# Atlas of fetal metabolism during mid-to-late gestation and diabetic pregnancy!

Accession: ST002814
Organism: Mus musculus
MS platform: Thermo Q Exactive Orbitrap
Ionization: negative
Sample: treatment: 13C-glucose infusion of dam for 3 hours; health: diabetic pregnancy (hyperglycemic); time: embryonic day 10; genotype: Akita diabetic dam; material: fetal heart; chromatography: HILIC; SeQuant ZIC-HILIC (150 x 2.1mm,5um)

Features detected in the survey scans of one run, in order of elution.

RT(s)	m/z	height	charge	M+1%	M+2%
29	167.0521	3.0e4	-	-	-
36	183.0272	4.2e4	-	-	-
36	182.9932	2.5e4	-	-	-
36	185.0261	1.6e4	-	-	-
39	182.9558	8.7e4	-	-	-
43	182.8982	3.9e4	-	-	-
53	184.9365	2.1e4	-	-	-
60	183.0292	3.9e4	-	-	-
60	166.1100	1.3e4	-	-	-
63	166.0643	1.8e4	-	-	-
67	182.9966	2.6e4	-	-	-
67	166.0274	2.2e4	-	-	-
70	166.0603	2.8e4	-	-	-
86	333.1353	4.3e5	-	-	-
88	309.1522	4.8e5	-	-	-
88	428.2052	4.5e5	-	-	-
88	353.3046	4.2e5	-	-	-
88	397.2242	3.4e5	-	-	-
91	77.4765	5.2e5	-	-	-
91	818.5516	4.8e5	-	-	-
91	485.1396	4.7e5	-	-	-
91	341.1784	4.6e5	-	-	-
91	277.2160	4.1e5	-	-	-
91	667.2773	3.0e5	-	-	-
94	183.0095	5.2e5	-	-	-
94	583.3580	4.8e5	-	-	-
94	473.2793	4.5e5	-	-	-
94	211.1688	3.8e5	-	-	-
94	71.0117	3.4e5	-	-	-
97	395.2420	5.3e5	-	-	-
97	283.2958	5.0e5	-	-	-
97	281.2119	5.0e5	-	-	-
97	70.0659	4.5e5	-	-	-
99	278.2974	5.3e5	-	-	-
99	280.3882	5.3e5	-	-	-
99	223.0269	4.7e5	-	-	-
99	301.2004	4.1e5	-	-	-
99	91.0384	3.9e5	-	-	-
99	274.0473	3.7e5	-	-	-
99	233.1535	3.5e5	-	-	-
99	277.1427	3.5e5	-	-	-
99	195.1375	3.4e5	-	-	-
99	163.1218	3.2e5	-	-	-
99	375.2732	2.9e5	-	-	-
102	306.2059	5.3e5	-	-	-
102	210.1486	5.1e5	-	-	-
102	225.1484	4.6e5	-	-	-
102	287.1846	3.6e5	-	-	-
102	223.1323	3.4e5	-	-	-
102	471.2592	3.4e5	-	-	-
102	119.0486	3.3e5	-	-	-
102	389.2894	3.2e5	-	-	-
105	358.1856	5.0e5	-	-	-
105	221.0805	4.0e5	-	-	-
105	249.1691	3.8e5	-	-	-
105	182.1172	3.7e5	-	-	-
105	324.2167	3.6e5	-	-	-
105	209.1532	3.2e5	-	-	-
105	798.5405	2.8e5	-	-	-
107	299.1853	4.0e5	-	-	-
107	273.1331	3.9e5	-	-	-
107	193.0855	3.1e5	-	-	-
107	198.1484	2.6e5	-	-	-
110	243.1705	5.0e5	-	-	-
110	243.1226	4.6e5	-	-	-
110	182.0079	4.2e5	-	-	-
110	369.3104	3.8e5	-	-	-
110	241.1068	3.5e5	-	-	-
110	153.0904	2.9e5	-	-	-
110	225.1119	2.8e5	-	-	-
110	285.1691	2.8e5	-	-	-
110	125.0954	2.1e5	-	-	-
110	283.3265	1.8e5	-	-	-
113	195.0283	5.2e5	-	-	-
113	257.1379	4.4e5	-	-	-
113	156.1012	4.3e5	-	-	-
113	445.1122	4.2e5	-	-	-
113	187.0054	4.1e5	-	-	-
113	139.0747	3.9e5	-	-	-
113	725.4630	3.8e5	-	-	-
113	102.0544	2.9e5	-	-	-
113	143.0333	1.7e5	-	-	-
115	197.0805	4.6e5	-	-	-
115	183.1010	4.4e5	-	-	-
115	215.0910	4.4e5	-	-	-
115	245.1384	4.1e5	-	-	-
115	301.1194	4.0e5	-	-	-
115	281.1015	3.7e5	-	-	-
115	179.0333	3.6e5	-	-	-
115	175.0959	3.5e5	-	-	-
115	259.1173	3.5e5	-	-	-
115	229.1070	3.4e5	-	-	-
115	213.0755	3.3e5	-	-	-
115	195.1011	2.6e5	-	-	-
115	167.0698	2.4e5	-	-	-
118	149.0590	5.3e5	-	-	-
118	229.1432	5.1e5	-	-	-
118	215.1273	5.0e5	-	-	-
118	203.1274	5.0e5	-	-	-
118	189.1116	4.8e5	-	-	-
118	231.1226	4.6e5	-	-	-
118	163.0149	4.5e5	-	-	-
118	127.0384	4.5e5	-	-	-
118	163.0384	4.1e5	-	-	-
118	211.0961	3.9e5	-	-	-
118	205.1068	3.8e5	-	-	-
118	171.0647	3.4e5	-	-	-
118	267.0862	3.3e5	-	-	-
118	289.1281	3.3e5	-	-	-
118	285.1329	3.2e5	-	-	-
118	271.1537	3.1e5	-	-	-
118	259.1539	3.1e5	-	-	-
118	184.0963	3.1e5	-	-	-
118	301.1279	3.0e5	-	-	-
118	315.1797	3.0e5	-	-	-
118	177.0541	2.7e5	-	-	-
118	297.0963	2.6e5	-	-	-
118	183.0647	2.4e5	-	-	-
118	247.1177	2.0e5	-	-	-
121	188.0912	2.8e5	-	-	-
124	190.0527	4.6e5	-	-	-
124	171.0104	3.8e5	-	-	-
124	144.0438	1.6e5	-	-	-
124	237.0899	1.1e5	-	-	-
127	103.0384	4.1e5	-	-	-
127	193.0161	2.5e5	-	-	-
127	84.0075	1.3e5	-	-	-
129	206.0209	4.6e5	-	-	-
129	103.0748	4.6e5	-	-	-
129	242.0059	1.5e5	-	-	-
129	176.0448	1.1e5	-	-	-
132	189.0290	2.0e5	-	-	-
132	79.9553	8.0e4	-	-	-
135	301.0467	4.7e5	-	-	-
135	204.1225	3.2e5	-	-	-
138	361.0442	2.3e5	-	-	-
138	187.1153	2.3e5	-	-	-
138	149.0262	1.4e5	-	-	-
138	103.9974	1.3e5	-	-	-
138	98.0232	9.4e4	-	-	-
138	78.9570	7.0e4	-	-	-
141	93.0330	4.2e5	-	-	-
141	120.0198	2.6e5	-	-	-
141	201.1229	1.6e5	-	-	-
141	185.1101	1.5e5	-	-	-
141	217.0702	1.2e5	-	-	-
141	100.0468	6.3e4	-	-	-
144	118.0391	3.7e5	-	-	-
144	166.0128	2.1e5	-	-	-
144	131.0331	1.8e5	-	-	-
144	235.1174	1.3e5	-	-	-
144	191.0907	1.2e5	-	-	-
147	111.0072	2.7e5	-	-	-
147	108.0200	2.1e5	-	-	-
147	78.0412	2.1e5	-	-	-
147	96.0075	1.8e5	-	-	-
147	119.0233	1.4e5	-	-	-
147	231.1336	1.3e5	-	-	-
147	76.0297	1.2e5	-	-	-
147	206.0450	1.2e5	-	-	-
147	233.1532	7.9e4	-	-	-
150	173.0339	4.8e5	-	-	-
150	99.0071	2.2e5	-	-	-
150	208.0633	2.0e5	-	-	-
150	125.0337	1.9e5	-	-	-
150	115.0018	1.7e5	-	-	-
150	250.0353	1.2e5	-	-	-
153	242.9814	4.4e5	-	-	-
153	168.0483	1.9e5	-	-	-
157	194.0112	4.2e5	-	-	-
157	176.0370	1.4e5	-	-	-
157	91.2422	7.8e4	-	-	-
160	121.0490	4.3e5	-	-	-
160	161.0803	1.1e5	-	-	-
160	227.1021	8.8e4	-	-	-
160	161.0341	8.7e4	-	-	-
163	122.0173	3.0e5	-	-	-
163	206.1382	1.2e5	-	-	-
163	237.0900	1.1e5	-	-	-
163	245.1014	6.0e4	-	-	-
165	137.0339	3.3e5	-	-	-
165	151.0495	1.0e5	-	-	-
165	358.0635	1.0e5	-	-	-
165	162.0292	9.9e4	-	-	-
165	75.0435	8.0e4	-	-	-
168	122.0405	1.7e5	-	-	-
168	127.0385	1.6e5	-	-	-
168	211.0361	1.4e5	-	-	-
168	111.0437	6.0e4	-	-	-
172	171.0646	3.0e5	-	-	-
172	199.0595	2.9e5	-	-	-
172	155.0697	2.6e5	-	-	-
172	100.9839	2.6e5	-	-	-
172	136.0137	2.4e5	-	-	-
172	154.0619	1.8e5	-	-	-
172	217.1180	1.5e5	-	-	-
172	135.9433	1.2e5	-	-	-
172	114.0668	1.0e5	-	-	-
172	241.1431	4.2e4	-	-	-
175	235.1689	1.1e5	-	-	-
175	168.0802	7.8e4	-	-	-
175	255.0864	5.5e4	-	-	-
175	197.9617	5.1e4	-	-	-
178	138.0178	5.1e5	-	-	-
178	119.0699	4.3e5	-	-	-
178	153.9799	1.0e5	-	-	-
178	143.0333	7.5e4	-	-	-
178	80.9635	7.1e4	-	-	-
178	145.0125	6.9e4	-	-	-
178	188.0335	5.2e4	-	-	-
178	462.0907	4.8e4	-	-	-
178	192.0321	3.1e4	-	-	-
181	227.0658	3.2e5	1	27	18
181	204.0649	1.7e5	-	-	-
181	445.0760	1.7e5	1	37	31
181	240.0838	1.5e5	-	-	-
181	98.0231	1.3e5	-	-	-
181	315.1334	1.1e5	-	-	-
181	213.0105	1.0e5	-	-	-
181	187.1071	8.5e4	-	-	-
181	136.0385	8.2e4	-	-	-
181	269.0783	5.1e4	-	-	-
181	230.0761	4.9e4	-	-	-
181	267.1445	4.7e4	-	-	-
181	290.0616	4.0e4	-	-	-
181	249.1482	3.3e4	-	-	-
181	238.9844	3.2e4	-	-	-
181	94.0282	2.8e4	-	-	-
185	112.0216	2.1e5	-	-	-
185	119.9746	5.6e4	-	-	-
185	182.0441	5.2e4	-	-	-
185	197.0440	4.9e4	-	-	-
185	203.0546	4.2e4	-	-	-
185	186.0390	3.8e4	-	-	-
185	86.0231	3.4e4	-	-	-
187	185.0075	1.4e5	-	-	-
187	446.1756	1.2e5	-	-	-
187	136.9897	6.4e4	-	-	-
187	215.0659	5.1e4	-	-	-
187	231.0037	4.1e4	-	-	-
187	141.0175	3.7e4	-	-	-
187	263.0424	3.5e4	-	-	-
187	249.0480	3.3e4	-	-	-
187	100.0388	2.8e4	-	-	-
191	154.0128	2.9e5	-	-	-
191	436.1121	2.7e5	1	19	33
191	207.0646	1.6e5	-	-	-
191	122.9657	5.4e4	-	-	-
191	146.0803	3.9e4	-	-	-
191	262.0657	3.3e4	-	-	-
191	182.9449	3.1e4	-	-	-
191	182.9783	3.1e4	-	-	-
191	372.1406	1.8e4	-	-	-
191	169.1216	1.8e4	-	-	-
194	139.0131	2.4e5	-	-	-
194	179.0333	1.4e5	-	-	-
194	111.0071	1.2e5	-	-	-
194	180.0285	7.6e4	-	-	-
194	113.0249	7.2e4	-	-	-
194	438.1524	3.4e4	-	-	-
194	182.9734	3.0e4	-	-	-
194	132.9276	3.0e4	-	-	-
194	325.1057	2.6e4	-	-	-
194	171.0758	2.2e4	-	-	-
194	254.0785	2.1e4	-	-	-
197	142.9968	2.3e5	-	-	-
197	120.9914	1.7e5	-	-	-
197	182.9709	8.3e4	-	-	-
197	327.0604	4.6e4	-	-	-
197	163.0165	4.3e4	-	-	-
197	116.9578	3.8e4	-	-	-
197	218.1117	3.3e4	-	-	-
197	451.1707	2.4e4	-	-	-
197	485.1972	2.4e4	-	-	-
197	203.0194	2.3e4	-	-	-
197	297.1515	2.2e4	-	-	-
197	165.0392	2.1e4	-	-	-
197	116.0417	2.1e4	-	-	-
201	132.0106	1.9e5	-	-	-
201	259.0128	1.6e5	-	-	-
201	266.0881	1.0e5	-	-	-
201	281.0974	9.6e4	-	-	-
201	429.1887	8.7e4	-	-	-
201	128.0085	7.9e4	-	-	-
201	163.0258	6.1e4	-	-	-
201	133.0505	5.5e4	-	-	-
201	200.0007	5.1e4	-	-	-
201	128.9399	4.0e4	-	-	-
201	107.0486	3.4e4	-	-	-
204	177.0751	1.4e5	-	-	-
204	212.0006	1.4e5	-	-	-
204	169.0125	1.1e5	-	-	-
204	88.0387	6.8e4	-	-	-
204	218.0908	4.2e4	-	-	-
204	218.1380	3.7e4	-	-	-
204	218.1129	3.5e4	-	-	-
204	189.0325	3.4e4	-	-	-
204	184.9509	2.6e4	-	-	-
204	219.0994	1.9e4	-	-	-
207	437.2116	2.8e5	1	19	-
207	198.0028	2.7e5	-	-	-
207	90.0171	2.4e5	-	-	-
207	153.0175	1.8e5	-	-	-
207	182.0079	1.6e5	-	-	-
207	114.0542	1.5e5	-	-	-
207	198.0755	1.1e5	-	-	-
207	182.9540	8.1e4	-	-	-
207	185.0109	5.9e4	-	-	-
207	462.1891	4.5e4	-	-	-
207	165.0541	3.3e4	-	-	-
207	344.1095	3.3e4	-	-	-
207	128.0700	3.2e4	-	-	-
207	256.0923	2.5e4	-	-	-
210	121.0641	1.3e5	-	-	-
210	114.0181	5.3e4	-	-	-
210	244.1288	4.3e4	-	-	-
210	322.0753	3.1e4	-	-	-
213	124.9991	2.1e5	-	-	-
213	117.0176	1.7e5	-	-	-
213	239.0576	9.6e4	-	-	-
213	165.0286	7.6e4	-	-	-
213	253.1288	4.3e4	-	-	-
213	218.0933	3.2e4	-	-	-
213	407.0130	3.0e4	-	-	-
213	394.0903	2.4e4	-	-	-
213	197.0566	2.2e4	-	-	-
213	400.0521	2.1e4	-	-	-
213	281.1129	2.0e4	-	-	-
217	215.1272	2.8e5	-	-	-
217	157.0488	2.5e5	-	-	-
217	164.0005	1.9e5	-	-	-
217	194.0477	1.8e5	-	-	-
217	330.0847	1.2e5	-	-	-
217	107.0591	7.7e4	-	-	-
217	182.9557	7.0e4	-	-	-
217	170.0190	6.4e4	-	-	-
217	179.0195	5.7e4	-	-	-
217	112.9698	4.1e4	-	-	-
217	105.0539	3.3e4	-	-	-
217	339.0483	3.0e4	-	-	-
217	152.0699	3.0e4	-	-	-
220	153.0286	1.0e5	-	-	-
220	385.1266	8.5e4	-	-	-
220	165.0732	8.0e4	-	-	-
220	103.0659	5.1e4	-	-	-
220	103.0238	5.0e4	-	-	-
220	161.0073	4.1e4	-	-	-
220	193.0805	3.6e4	-	-	-
220	182.9288	3.5e4	-	-	-
220	377.1036	3.4e4	-	-	-
220	187.9983	2.6e4	-	-	-
220	299.1482	2.6e4	-	-	-
220	322.0619	2.5e4	-	-	-
220	184.9527	2.2e4	-	-	-
220	356.0274	2.1e4	-	-	-
220	243.0858	2.0e4	-	-	-
220	326.1230	1.8e4	-	-	-
223	175.0595	1.6e5	-	-	-
223	142.0491	1.5e5	-	-	-
223	189.0023	1.3e5	-	-	-
223	179.0099	1.1e5	-	-	-
223	100.0023	8.0e4	-	-	-
223	103.0347	8.0e4	-	-	-
223	103.0509	6.6e4	-	-	-
223	72.9915	6.0e4	-	-	-
223	203.1021	3.9e4	-	-	-
223	314.0995	3.4e4	-	-	-
223	182.9960	3.1e4	-	-	-
223	123.0183	3.0e4	-	-	-
223	456.2329	2.4e4	-	-	-
223	517.2135	2.1e4	-	-	-
226	122.0230	7.7e4	-	-	-
226	182.9870	6.5e4	-	-	-
226	256.1540	6.4e4	-	-	-
226	400.1355	6.4e4	-	-	-
226	216.0861	5.3e4	-	-	-
226	167.0332	4.9e4	-	-	-
226	299.1074	4.8e4	-	-	-
226	221.0292	3.6e4	-	-	-
229	112.0498	1.7e5	-	-	-
229	94.9886	7.7e4	-	-	-
229	208.1173	6.8e4	-	-	-
229	103.0104	6.5e4	-	-	-
229	169.0854	5.5e4	-	-	-
229	163.0382	3.7e4	-	-	-
229	400.1588	3.0e4	-	-	-
229	285.0787	2.6e4	-	-	-
229	379.1702	2.6e4	-	-	-
229	503.2159	2.4e4	-	-	-
232	89.0130	4.0e5	-	-	-
232	89.0311	3.0e5	-	-	-
232	89.0457	2.3e5	-	-	-
232	115.0018	1.1e5	-	-	-
232	168.0120	6.8e4	-	-	-
232	300.1226	5.6e4	-	-	-
232	302.9854	5.4e4	-	-	-
232	103.0524	4.2e4	-	-	-
232	109.0390	4.2e4	-	-	-
232	208.0597	3.8e4	-	-	-
232	161.0627	3.6e4	-	-	-
